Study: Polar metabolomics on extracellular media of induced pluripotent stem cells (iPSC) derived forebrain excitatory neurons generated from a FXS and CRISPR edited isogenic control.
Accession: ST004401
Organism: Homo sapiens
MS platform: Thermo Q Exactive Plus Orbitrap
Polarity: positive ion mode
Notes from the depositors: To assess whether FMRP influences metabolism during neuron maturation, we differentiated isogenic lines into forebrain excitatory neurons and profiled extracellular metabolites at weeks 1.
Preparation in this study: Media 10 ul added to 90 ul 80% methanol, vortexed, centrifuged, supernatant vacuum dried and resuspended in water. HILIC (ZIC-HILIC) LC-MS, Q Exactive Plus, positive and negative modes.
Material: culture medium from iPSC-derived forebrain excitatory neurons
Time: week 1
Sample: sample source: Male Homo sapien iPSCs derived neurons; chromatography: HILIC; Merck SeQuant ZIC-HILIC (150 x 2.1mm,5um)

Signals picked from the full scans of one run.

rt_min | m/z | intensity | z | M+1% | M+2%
0.07 | 136.087 | 4.0e5 | - | - | -
0.07 | 122.071 | 3.3e5 | - | - | -
0.07 | 163.098 | 2.5e5 | - | - | -
0.07 | 149.082 | 2.2e5 | - | - | -
0.07 | 150.103 | 1.5e5 | - | - | -
0.15 | 208.023 | 1.1e5 | - | - | -
0.15 | 149.107 | 2.7e4 | - | - | -
0.20 | 147.113 | 2.1e5 | - | - | -
0.22 | 240.137 | 3.0e4 | - | - | -
0.22 | 335.197 | 2.7e4 | - | - | -
0.27 | 173.129 | 4.8e4 | - | - | -
0.27 | 144.077 | 3.3e4 | - | - | -
0.29 | 152.082 | 1.8e5 | - | - | -
0.29 | 168.063 | 4.0e4 | - | - | -
0.29 | 108.069 | 4.0e4 | - | - | -
0.29 | 165.066 | 3.7e4 | - | - | -
0.29 | 438.379 | 2.7e4 | - | - | -
0.32 | 114.128 | 2.7e5 | - | - | -
0.32 | 128.082 | 2.3e5 | - | - | -
0.32 | 141.102 | 1.5e5 | - | - | -
0.32 | 208.023 | 1.2e5 | - | - | -
0.32 | 131.061 | 7.0e4 | - | - | -
0.32 | 169.069 | 6.2e4 | - | - | -
0.32 | 194.092 | 4.6e4 | - | - | -
0.32 | 158.040 | 4.4e4 | - | - | -
0.32 | 217.105 | 4.3e4 | - | - | -
0.32 | 174.149 | 4.2e4 | - | - | -
0.32 | 184.080 | 3.9e4 | - | - | -
0.32 | 175.087 | 3.8e4 | - | - | -
0.32 | 166.053 | 3.7e4 | - | - | -
0.32 | 128.144 | 3.6e4 | - | - | -
0.32 | 225.123 | 3.5e4 | - | - | -
0.32 | 137.059 | 3.2e4 | - | - | -
0.32 | 191.081 | 3.0e4 | - | - | -
0.32 | 141.139 | 2.9e4 | - | - | -
0.32 | 177.139 | 2.8e4 | - | - | -
0.32 | 134.118 | 2.8e4 | - | - | -
0.34 | 212.085 | 3.2e4 | - | - | -
0.37 | 149.107 | 2.6e4 | - | - | -
0.39 | 71.061 | 3.4e4 | - | - | -
0.39 | 183.077 | 3.3e4 | - | - | -
0.44 | 106.087 | 2.5e5 | - | - | -
0.44 | 215.094 | 2.9e4 | - | - | -
0.46 | 171.138 | 3.8e4 | - | - | -
0.46 | 240.171 | 3.0e4 | - | - | -
0.49 | 126.103 | 1.2e5 | - | - | -
0.49 | 177.066 | 4.1e4 | - | - | -
0.49 | 108.069 | 2.5e4 | - | - | -
0.49 | 160.967 | 2.5e4 | - | - | -
0.51 | 126.066 | 2.4e5 | - | - | -
0.51 | 150.077 | 1.4e5 | - | - | -
0.51 | 178.061 | 3.4e4 | - | - | -
0.51 | 156.049 | 3.0e4 | - | - | -
0.51 | 208.119 | 3.0e4 | - | - | -
0.51 | 232.170 | 2.9e4 | - | - | -
0.54 | 134.118 | 3.9e4 | - | - | -
0.54 | 227.117 | 3.6e4 | - | - | -
0.54 | 133.097 | 3.5e4 | - | - | -
0.54 | 163.075 | 3.4e4 | - | - | -
0.54 | 198.124 | 3.1e4 | - | - | -
0.54 | 149.074 | 2.8e4 | - | - | -
0.54 | 112.059 | 2.3e4 | - | - | -
0.56 | 114.103 | 2.7e4 | - | - | -
0.58 | 215.158 | 3.4e4 | - | - | -
0.58 | 164.071 | 3.1e4 | - | - | -
0.61 | 212.105 | 4.7e4 | - | - | -
0.61 | 137.059 | 3.5e4 | - | - | -
0.61 | 133.101 | 2.7e4 | - | - | -
0.63 | 160.901 | 4.9e4 | - | - | -
0.63 | 158.081 | 3.8e4 | - | - | -
0.63 | 160.087 | 3.5e4 | - | - | -
0.63 | 421.173 | 2.9e4 | - | - | -
0.63 | 89.060 | 2.5e4 | - | - | -
0.66 | 163.123 | 2.5e4 | - | - | -
0.68 | 73.085 | 2.6e4 | - | - | -
0.71 | 113.091 | 7.8e4 | - | - | -
0.71 | 130.154 | 5.6e4 | - | - | -
0.71 | 176.082 | 5.2e4 | - | - | -
0.71 | 190.098 | 4.9e4 | - | - | -
0.71 | 106.065 | 3.9e4 | - | - | -
0.71 | 230.139 | 3.8e4 | - | - | -
0.71 | 171.076 | 3.7e4 | - | - | -
0.71 | 197.092 | 3.3e4 | - | - | -
0.71 | 170.073 | 3.2e4 | - | - | -
0.73 | 139.087 | 1.4e5 | - | - | -
0.73 | 152.118 | 3.9e4 | - | - | -
0.73 | 123.075 | 3.5e4 | - | - | -
0.73 | 272.186 | 3.1e4 | - | - | -
0.73 | 227.139 | 2.9e4 | - | - | -
0.73 | 192.124 | 2.7e4 | - | - | -
0.73 | 157.989 | 2.7e4 | - | - | -
0.75 | 128.107 | 9.9e4 | - | - | -
0.75 | 297.221 | 4.9e4 | - | - | -
0.75 | 159.100 | 3.6e4 | - | - | -
0.78 | 208.170 | 3.7e4 | - | - | -
0.78 | 238.180 | 2.8e4 | - | - | -
0.80 | 118.123 | 4.6e4 | - | - | -
0.80 | 159.076 | 3.5e4 | - | - | -
0.80 | 177.139 | 3.4e4 | - | - | -
0.80 | 194.104 | 3.3e4 | - | - | -
0.80 | 154.050 | 3.2e4 | - | - | -
0.80 | 141.085 | 2.8e4 | - | - | -
0.83 | 131.156 | 4.7e4 | - | - | -
0.83 | 174.149 | 3.5e4 | - | - | -
0.83 | 142.061 | 3.4e4 | - | - | -
0.83 | 269.211 | 3.3e4 | - | - | -
0.85 | 130.154 | 8.6e4 | - | - | -
0.85 | 123.081 | 3.5e4 | - | - | -
0.85 | 84.064 | 3.2e4 | - | - | -
0.85 | 211.144 | 3.0e4 | - | - | -
0.85 | 74.072 | 3.0e4 | - | - | -
0.88 | 145.097 | 1.1e5 | - | - | -
0.88 | 128.090 | 5.0e4 | - | - | -
0.88 | 164.118 | 3.7e4 | - | - | -
0.88 | 189.123 | 3.3e4 | - | - | -
0.88 | 208.145 | 3.3e4 | - | - | -
0.88 | 159.121 | 3.0e4 | - | - | -
0.90 | 113.071 | 4.6e5 | - | - | -
0.90 | 101.071 | 2.9e5 | - | - | -
0.90 | 121.076 | 1.2e5 | - | - | -
0.90 | 112.040 | 4.6e4 | - | - | -
0.90 | 252.025 | 4.4e4 | - | - | -
0.90 | 94.930 | 4.2e4 | - | - | -
0.90 | 160.087 | 4.1e4 | - | - | -
0.90 | 174.055 | 3.9e4 | - | - | -
0.90 | 141.139 | 3.7e4 | - | - | -
0.90 | 225.123 | 3.7e4 | - | - | -
0.90 | 160.967 | 3.3e4 | - | - | -
0.90 | 207.088 | 3.3e4 | - | - | -
0.90 | 148.112 | 3.1e4 | - | - | -
0.90 | 183.078 | 3.1e4 | - | - | -
0.90 | 234.149 | 3.0e4 | - | - | -
0.90 | 206.093 | 3.0e4 | - | - | -
0.92 | 203.184 | 2.5e4 | - | - | -
0.95 | 88.051 | 3.5e4 | - | - | -
0.95 | 187.144 | 3.4e4 | - | - | -
0.95 | 222.149 | 3.4e4 | - | - | -
0.95 | 105.074 | 3.1e4 | - | - | -
0.97 | 221.074 | 3.8e4 | - | - | -
0.97 | 83.086 | 3.2e4 | - | - | -
0.97 | 254.175 | 3.2e4 | - | - | -
0.97 | 135.055 | 3.0e4 | - | - | -
0.97 | 232.170 | 2.6e4 | - | - | -
1.00 | 140.082 | 4.1e5 | - | - | -
1.00 | 209.201 | 4.2e4 | - | - | -
1.00 | 191.085 | 4.0e4 | - | - | -
1.00 | 134.118 | 4.0e4 | - | - | -
1.00 | 192.113 | 3.9e4 | - | - | -
1.00 | 144.077 | 3.6e4 | - | - | -
1.00 | 162.066 | 3.2e4 | - | - | -
1.02 | 148.087 | 2.1e5 | - | - | -
1.02 | 99.092 | 1.8e5 | - | - | -
1.02 | 162.091 | 3.6e4 | - | - | -
1.02 | 152.118 | 3.3e4 | - | - | -
1.02 | 171.077 | 3.1e4 | - | - | -
1.02 | 221.103 | 2.8e4 | - | - | -
1.05 | 240.171 | 3.5e4 | - | - | -
1.05 | 165.066 | 3.1e4 | - | - | -
1.05 | 152.093 | 2.5e4 | - | - | -
1.07 | 157.170 | 4.9e4 | - | - | -
1.07 | 124.039 | 4.7e4 | - | - | -
1.07 | 111.044 | 3.7e4 | - | - | -
1.07 | 137.090 | 3.3e4 | - | - | -
1.07 | 146.137 | 3.0e4 | - | - | -
1.07 | 179.082 | 2.8e4 | - | - | -
1.09 | 213.123 | 3.5e4 | - | - | -
1.09 | 169.142 | 3.4e4 | - | - | -
1.09 | 114.075 | 2.8e4 | - | - | -
1.12 | 140.107 | 4.0e4 | - | - | -
1.12 | 154.050 | 2.8e4 | - | - | -
1.14 | 207.124 | 3.8e4 | - | - | -
1.14 | 123.081 | 3.8e4 | - | - | -
1.17 | 170.129 | 3.8e4 | - | - | -
1.17 | 158.093 | 3.7e4 | - | - | -
1.17 | 158.040 | 3.6e4 | - | - | -
1.19 | 175.123 | 2.5e4 | - | - | -
1.22 | 154.098 | 1.9e5 | - | - | -
1.22 | 212.106 | 4.3e4 | - | - | -
1.22 | 126.075 | 3.7e4 | - | - | -
1.22 | 182.118 | 3.7e4 | - | - | -
1.22 | 112.059 | 2.8e4 | - | - | -
1.22 | 123.075 | 2.2e4 | - | - | -
1.24 | 550.628 | 4.0e4 | - | - | -
1.24 | 89.060 | 3.7e4 | - | - | -
1.24 | 74.072 | 2.9e4 | - | - | -
1.24 | 203.184 | 2.8e4 | - | - | -
1.24 | 175.087 | 2.7e4 | - | - | -
1.24 | 141.139 | 2.3e4 | - | - | -
1.29 | 196.133 | 4.2e4 | - | - | -
1.29 | 133.105 | 2.7e4 | - | - | -
1.29 | 150.027 | 2.4e4 | - | - | -
1.31 | 212.085 | 4.0e4 | - | - | -
1.31 | 200.128 | 3.9e4 | - | - | -
1.34 | 232.119 | 4.9e4 | - | - | -
1.34 | 133.101 | 3.8e4 | - | - | -
1.34 | 192.124 | 3.0e4 | - | - | -
1.34 | 124.112 | 2.8e4 | - | - | -
1.34 | 184.133 | 2.7e4 | - | - | -
1.36 | 198.149 | 3.4e5 | 1 | 13 | -
1.36 | 206.154 | 1.9e5 | - | - | -
